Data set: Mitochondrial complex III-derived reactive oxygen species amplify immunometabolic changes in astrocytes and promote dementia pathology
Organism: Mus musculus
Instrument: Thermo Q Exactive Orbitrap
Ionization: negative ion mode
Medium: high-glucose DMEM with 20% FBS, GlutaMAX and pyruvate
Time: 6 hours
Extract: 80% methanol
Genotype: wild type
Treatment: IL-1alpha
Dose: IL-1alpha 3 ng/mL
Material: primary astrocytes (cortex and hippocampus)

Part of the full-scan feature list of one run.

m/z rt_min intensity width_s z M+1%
123.009 10.13 2.2e5 41 - -
331.112 10.13 2.1e5 17 - -
203.056 10.13 1.8e5 36 - -
140.035 10.13 1.7e5 22 - -
391.020 10.13 1.7e5 89 - -
460.154 10.13 1.6e5 7 - -
355.111 10.13 1.5e5 11 - -
342.065 10.13 1.4e5 7 - -
205.052 10.13 1.4e5 18 - -
237.124 10.13 1.3e5 36 - -
99.045 10.13 1.3e5 29 - -
170.043 10.13 1.2e5 14 - -
207.051 10.13 1.1e5 45 - -
430.155 10.13 1.1e5 12 - -
74.530 10.13 1.1e5 16 - -
236.052 10.13 1.1e5 16 - -
244.056 10.13 9.6e4 13 - -
270.003 10.13 9.6e4 7 - -
289.088 10.13 9.1e4 7 - -
189.077 10.13 9.1e4 19 - -
466.167 10.13 8.8e4 12 - -
191.067 10.13 8.8e4 6 - -
558.213 10.13 8.3e4 6 - -
267.072 10.13 8.2e4 7 - -
164.035 10.13 8.2e4 7 - -
282.057 10.13 8.1e4 7 - -
276.039 10.13 8.0e4 13 - -
258.982 10.13 6.5e4 16 - -
356.112 10.13 6.2e4 7 - -
329.039 10.13 6.1e4 6 - -
219.051 10.13 5.9e4 14 - -
232.049 10.13 5.7e4 5 - -
295.089 10.13 5.1e4 6 - -
202.039 10.13 3.1e4 5 - -
519.191 10.13 2.8e4 7 - -
97.029 10.15 1.3e5 35 - -
269.087 10.15 1.1e5 11 - -
231.978 10.15 7.1e4 10 - -
350.094 10.15 6.6e4 10 - -
179.049 10.17 2.4e5 22 - -
141.019 10.17 2.2e5 15 - -
137.036 10.17 1.9e5 19 - -
95.976 10.17 1.9e5 8 - -
159.030 10.17 1.4e5 40 - -
112.051 10.17 1.0e5 26 - -
179.045 10.17 9.5e4 36 - -
127.003 10.17 8.4e4 45 - -
380.104 10.17 6.7e4 14 - -
119.039 10.17 6.2e4 23 - -
365.050 10.17 5.8e4 14 - -
179.119 10.17 4.8e4 13 - -
158.910 10.17 4.4e4 11 - -
135.945 10.17 4.3e4 8 - -
136.015 10.17 3.9e4 18 - -
179.064 10.19 2.1e5 10 - -
178.972 10.19 1.4e5 14 - -
417.187 10.19 7.8e4 12 - -
260.980 10.19 6.8e4 13 - -
81.034 10.19 6.4e4 24 - -
166.051 10.19 6.2e4 17 - -
296.073 10.19 5.7e4 10 - -
161.036 10.19 5.1e4 25 - -
154.112 10.19 4.5e4 14 - -
176.044 10.19 4.5e4 12 - -
320.092 10.19 4.3e4 11 - -
156.005 10.19 4.2e4 11 - -
437.113 10.19 3.8e4 7 - -
145.039 10.19 3.7e4 18 - -
554.157 10.19 3.5e4 10 - -
288.055 10.19 3.4e4 14 - -
271.998 10.19 2.8e4 13 - -
171.139 10.20 4.0e4 12 - -
309.061 10.22 1.2e5 8 - -
187.108 10.22 9.8e4 10 - -
324.093 10.22 9.3e4 13 - -
211.001 10.22 8.2e4 8 - -
103.004 10.22 6.8e4 10 - -
311.098 10.22 6.4e4 13 - -
555.153 10.22 5.6e4 10 - -
374.112 10.22 5.2e4 7 - -
445.082 10.22 5.1e4 12 - -
201.037 10.22 4.7e4 20 - -
132.066 10.22 3.2e4 7 - -
312.055 10.22 3.2e4 7 - -
194.049 10.25 3.1e5 10 - -
144.030 10.25 2.3e5 16 - -
300.039 10.25 2.2e5 20 - -
285.063 10.25 1.8e5 6 - -
161.056 10.25 1.7e5 8 - -
170.997 10.25 1.5e5 14 - -
278.981 10.25 1.4e5 16 - -
420.117 10.25 1.0e5 7 - -
282.033 10.25 7.6e4 14 - -
166.043 10.25 7.6e4 10 - -
347.084 10.25 7.3e4 8 - -
249.052 10.25 6.4e4 8 - -
221.024 10.25 6.1e4 82 - -
216.098 10.25 6.0e4 11 - -
403.555 10.25 5.1e4 10 - -
227.103 10.25 4.5e4 10 - -
142.025 10.25 4.0e4 18 - -
148.040 10.25 3.5e4 13 - -
196.061 10.25 3.1e4 32 - -
182.032 10.27 1.8e5 7 - -
133.014 10.27 1.6e5 20 - -
159.066 10.27 1.3e5 37 - -
138.031 10.27 6.3e4 16 - -
223.020 10.27 5.7e4 10 - -
125.044 10.27 5.5e4 6 - -
131.071 10.27 4.7e4 13 - -
272.018 10.27 4.2e4 5 - -
281.977 10.27 4.0e4 5 - -
163.015 10.27 3.5e4 13 - -
134.025 10.27 3.5e4 7 - -
205.989 10.27 3.3e4 5 - -
109.012 10.27 2.8e4 5 - -
231.006 10.27 2.8e4 6 - -
116.043 10.27 2.5e4 7 - -
239.014 10.29 2.1e5 5 - -
325.125 10.29 2.1e5 6 - -
139.003 10.29 1.9e5 47 - -
250.024 10.29 1.4e5 6 - -
147.030 10.29 1.4e5 45 - -
156.001 10.29 6.3e4 9 - -
236.992 10.29 5.3e4 6 - -
140.994 10.29 4.5e4 12 - -
108.045 10.29 4.4e4 10 - -
332.027 10.29 4.4e4 5 - -
101.061 10.29 4.3e4 7 - -
223.071 10.29 4.1e4 25 - -
178.051 10.29 4.1e4 11 - -
139.026 10.29 2.9e4 8 - -
121.041 10.29 2.8e4 9 - -
128.071 10.29 2.7e4 9 - -
110.036 10.29 2.4e4 22 - -
165.971 10.31 2.9e5 5 - -
116.972 10.31 1.5e5 5 - -
255.009 10.31 1.0e5 5 - -
168.018 10.31 9.8e4 13 - -
184.061 10.31 8.0e4 18 - -
194.906 10.31 7.7e4 9 - -
436.112 10.31 7.3e4 5 - -
212.021 10.31 6.8e4 5 - -
156.998 10.31 5.2e4 26 - -
202.072 10.31 4.3e4 28 - -
150.019 10.31 2.9e4 10 - -
172.061 10.31 2.8e4 12 - -
128.018 10.31 2.7e4 13 - -
132.056 10.31 2.5e4 12 - -
136.891 10.33 3.7e5 5 - -
347.074 10.33 2.5e5 8 - -
293.010 10.33 1.4e5 6 - -
135.895 10.33 9.6e4 5 - -
349.071 10.33 7.4e4 9 - -
169.025 10.33 6.7e4 12 - -
279.076 10.33 5.9e4 4 - -
190.051 10.33 3.7e4 9 - -
127.051 10.35 2.8e5 5 - -
165.019 10.35 8.8e4 6 - -
414.128 10.35 8.1e4 5 - -
318.009 10.37 3.7e5 5 - -
203.932 10.37 3.6e5 5 - -
209.934 10.37 3.2e5 5 - -
332.915 10.37 3.1e5 4 - -
172.958 10.37 2.9e5 5 - -
217.018 10.37 2.2e5 7 - -
361.006 10.37 2.1e5 6 - -
190.892 10.37 1.9e5 5 - -
241.029 10.37 1.1e5 4 - -
364.118 10.37 1.1e5 11 - -
217.047 10.37 8.0e4 6 - -
190.039 10.37 7.8e4 6 - -
217.015 10.37 6.6e4 7 - -
273.000 10.37 6.3e4 5 - -
292.072 10.37 4.3e4 7 - -
239.924 10.37 3.8e4 5 - -
837.338 10.39 6.0e4 6 - -
124.001 10.41 1.7e5 9 - -
125.001 10.41 1.4e5 5 - -
72.993 10.41 1.1e5 21 - -
695.331 10.41 6.3e4 5 - -
155.010 10.41 4.8e4 26 - -
195.006 10.41 4.1e4 15 - -
213.017 10.43 1.1e5 12 - -
139.999 10.43 5.4e4 26 - -
80.975 10.45 2.9e5 32 - -
125.001 10.45 1.6e5 7 - -
162.839 10.45 1.0e5 9 - -
266.982 10.45 6.0e4 9 - -
217.037 10.47 1.6e5 6 - -
159.984 10.47 1.4e5 6 - -
378.097 10.47 1.2e5 6 - -
179.011 10.47 1.0e5 9 - -
366.976 10.47 6.9e4 9 - -
382.074 10.47 6.8e4 11 - -
159.845 10.47 5.9e4 7 - -
194.988 10.47 5.0e4 7 - -
142.038 10.47 4.6e4 8 - -
417.999 10.47 4.1e4 14 - -
331.479 10.47 4.1e4 6 - -
140.010 10.47 4.0e4 9 - -
125.004 10.49 3.7e5 6 - -
102.020 10.49 3.1e5 51 - -
165.040 10.49 3.0e5 6 - -
250.093 10.49 2.9e5 6 - -
217.930 10.49 2.6e5 6 - -
89.969 10.49 2.5e5 26 - -
326.064 10.49 2.5e5 7 - -
101.072 10.49 2.4e5 5 - -
331.071 10.49 2.4e5 5 - -
152.996 10.49 2.3e5 43 - -
197.973 10.49 2.3e5 6 - -
396.005 10.49 2.2e5 8 - -
219.927 10.49 2.1e5 6 - -
270.076 10.49 1.9e5 5 - -
184.039 10.49 1.8e5 14 - -
112.015 10.49 1.8e5 141 - -
290.088 10.49 1.8e5 7 - -
314.905 10.49 1.8e5 6 - -
239.985 10.49 1.6e5 5 - -
156.931 10.49 1.5e5 9 - -
153.937 10.49 1.4e5 8 - -
125.946 10.49 1.2e5 8 - -
301.982 10.49 1.2e5 18 - -
329.482 10.49 1.2e5 5 - -
214.049 10.49 1.1e5 5 - -
160.842 10.49 1.1e5 7 - -
328.484 10.49 1.1e5 5 - -
110.985 10.49 1.1e5 9 - -
521.032 10.49 1.0e5 5 - -
328.022 10.49 9.0e4 7 - -
273.000 10.49 9.0e4 13 - -
286.069 10.49 8.2e4 9 - -
346.072 10.49 7.7e4 5 - -
128.048 10.49 7.6e4 5 - -
694.664 10.49 7.4e4 20 - -
199.970 10.49 4.1e4 11 - -
695.996 10.49 3.9e4 5 - -
82.972 10.51 1.9e5 31 - -
183.006 10.51 1.4e5 11 - -
140.994 10.51 5.7e4 11 - -
460.991 10.51 3.3e4 19 - -
229.048 10.51 2.7e4 9 - -
257.079 10.51 2.6e4 11 - -
118.992 10.51 2.5e4 9 - -
381.000 10.54 2.6e4 12 - -
145.107 10.56 2.7e5 17 - -
182.035 10.56 7.4e4 7 - -
368.972 10.56 3.1e4 13 - -
344.075 10.58 2.3e5 15 - -
199.001 10.58 1.9e5 11 - -
218.940 10.58 1.7e5 30 - -
145.074 10.58 1.3e5 14 - -
155.001 10.58 1.0e5 6 - -
258.982 10.58 8.0e4 7 - -
166.975 10.58 7.5e4 11 - -
205.931 10.58 7.4e4 11 - -
498.990 10.58 6.5e4 6 - -
417.060 10.58 6.3e4 7 - -
145.023 10.58 4.3e4 13 - -
182.045 10.58 2.6e4 19 - -
164.012 10.60 2.0e5 17 - -
349.076 10.60 7.0e4 11 - -
108.920 10.60 6.5e4 15 - -
242.978 10.62 2.5e5 18 - -
225.915 10.62 1.6e5 9 - -
248.979 10.62 1.1e5 10 - -
412.071 10.62 9.0e4 9 - -
268.901 10.62 8.4e4 13 - -
355.984 10.62 8.3e4 12 - -
356.982 10.62 8.2e4 9 - -
219.927 10.62 8.0e4 11 - -
205.017 10.62 6.5e4 11 - -
145.083 10.62 6.4e4 12 - -
260.979 10.62 6.1e4 9 - -
127.943 10.62 5.5e4 8 - -
327.485 10.62 5.3e4 10 - -
292.058 10.62 5.0e4 6 - -
840.000 10.62 4.9e4 8 - -
216.013 10.62 4.7e4 23 - -
227.913 10.64 1.4e5 9 - -
84.045 10.64 4.1e4 8 - -
358.979 10.64 3.9e4 11 - -
136.877 10.66 2.6e5 12 - -
197.973 10.66 2.0e5 11 - -
183.963 10.66 1.9e5 12 - -
288.877 10.66 1.7e5 14 - -
125.946 10.66 1.3e5 12 - -
203.020 10.66 1.2e5 12 - -
258.975 10.66 1.1e5 14 - -
220.937 10.66 9.6e4 30 - -
106.923 10.66 9.2e4 9 - -
329.482 10.66 8.6e4 8 - -
140.872 10.66 8.0e4 13 - -
434.892 10.66 7.7e4 13 - -
250.976 10.66 6.7e4 11 - -
250.945 10.66 6.1e4 11 - -
318.010 10.66 5.0e4 15 - -
91.967 10.66 4.3e4 20 - -
358.912 10.66 3.7e4 8 - -
199.970 10.66 3.5e4 5 - -
346.890 10.68 2.5e5 12 1 19
138.875 10.68 2.3e5 13 - -
155.001 10.68 1.9e5 6 - -
316.114 10.68 1.9e5 14 - -
144.970 10.68 1.5e5 13 - -
257.924 10.68 1.5e5 14 - -
277.050 10.68 1.2e5 9 - -
123.949 10.68 1.2e5 12 - -
136.880 10.68 8.7e4 14 - -
356.915 10.68 8.6e4 13 - -
277.931 10.68 8.2e4 14 - -
155.934 10.68 7.5e4 38 - -
241.983 10.68 6.6e4 11 - -
130.039 10.68 5.5e4 39 - -
260.917 10.68 5.4e4 12 - -
162.982 10.68 4.5e4 7 - -
108.902 10.70 1.4e5 29 - -
275.935 10.70 1.2e5 13 - -
354.985 10.70 7.5e4 18 - -
166.009 10.70 7.4e4 8 - -
462.988 10.70 6.9e4 8 - -
193.890 10.70 5.4e4 12 - -
154.993 10.70 4.3e4 27 - -
837.338 10.70 4.2e4 10 - -
407.988 10.70 3.9e4 12 - -
303.979 10.72 7.0e4 13 - -
321.003 10.72 6.8e4 11 - -
215.024 10.72 6.4e4 24 - -
232.979 10.72 5.6e4 11 - -
292.945 10.72 4.6e4 8 - -
144.870 10.72 4.2e4 7 - -
836.006 10.74 4.5e4 7 - -
168.030 10.74 3.7e4 14 - -
188.056 10.76 3.2e4 18 - -
215.010 10.78 3.6e5 331 - -
174.964 10.78 3.4e5 26 - -
155.911 10.78 3.4e5 16 - -
113.036 10.78 3.4e5 10 - -
264.108 10.78 3.3e5 8 - -
253.941 10.78 3.0e5 15 - -
311.912 10.78 2.7e5 19 - -
166.835 10.78 2.4e5 19 - -
286.880 10.78 2.2e5 14 - -
143.046 10.78 2.1e5 11 - -
662.101 10.78 1.8e5 12 1 36
231.098 10.78 1.8e5 5 - -
756.024 10.78 1.6e5 8 1 37
154.915 10.78 1.6e5 6 - -
300.085 10.78 1.5e5 10 - -
78.959 10.78 1.5e5 12 - -
236.928 10.78 1.5e5 18 - -
246.057 10.78 1.5e5 24 - -
233.934 10.78 1.4e5 14 - -
176.961 10.78 1.3e5 20 - -
235.931 10.78 1.3e5 6 - -
152.023 10.78 1.3e5 17 - -
633.976 10.78 1.2e5 6 - -
168.832 10.78 1.2e5 24 - -
334.912 10.78 1.1e5 6 - -
128.887 10.78 1.1e5 10 - -
159.905 10.78 1.0e5 6 - -
259.920 10.78 1.0e5 12 - -
720.060 10.78 1.0e5 6 - -
635.973 10.78 1.0e5 5 - -
166.029 10.78 9.9e4 10 - -
380.905 10.78 9.9e4 13 - -
200.951 10.78 9.8e4 13 - -
177.981 10.78 8.3e4 35 - -
127.004 10.78 8.0e4 31 - -
158.939 10.78 7.5e4 13 - -
150.034 10.78 7.3e4 11 - -
135.884 10.78 7.3e4 14 - -
406.902 10.78 6.9e4 11 - -
278.928 10.78 6.8e4 10 - -
216.964 10.78 6.8e4 7 - -
255.938 10.78 6.5e4 8 - -
173.968 10.78 6.1e4 21 - -
190.014 10.78 4.3e4 12 - -
202.119 10.78 4.1e4 12 - -
140.012 10.80 1.4e5 6 - -
142.025 10.80 4.1e4 10 - -
123.028 10.80 3.2e4 13 - -
378.151 10.80 3.0e4 8 - -
96.922 10.84 3.6e5 22 - -
116.046 10.84 3.0e5 11 - -
96.966 10.84 6.2e4 8 - -
135.895 10.88 3.7e5 20 - -
288.908 10.88 3.7e5 7 - -
299.024 10.88 3.0e5 11 - -
429.104 10.88 2.9e5 7 - -
237.124 10.88 2.9e5 14 - -
232.924 10.88 2.6e5 7 - -
186.052 10.88 2.5e5 12 - -
321.130 10.88 2.4e5 12 - -
285.986 10.88 2.3e5 8 - -
100.946 10.88 2.3e5 18 - -
154.869 10.88 2.3e5 19 - -
171.066 10.88 2.3e5 11 - -
250.093 10.88 2.2e5 13 - -
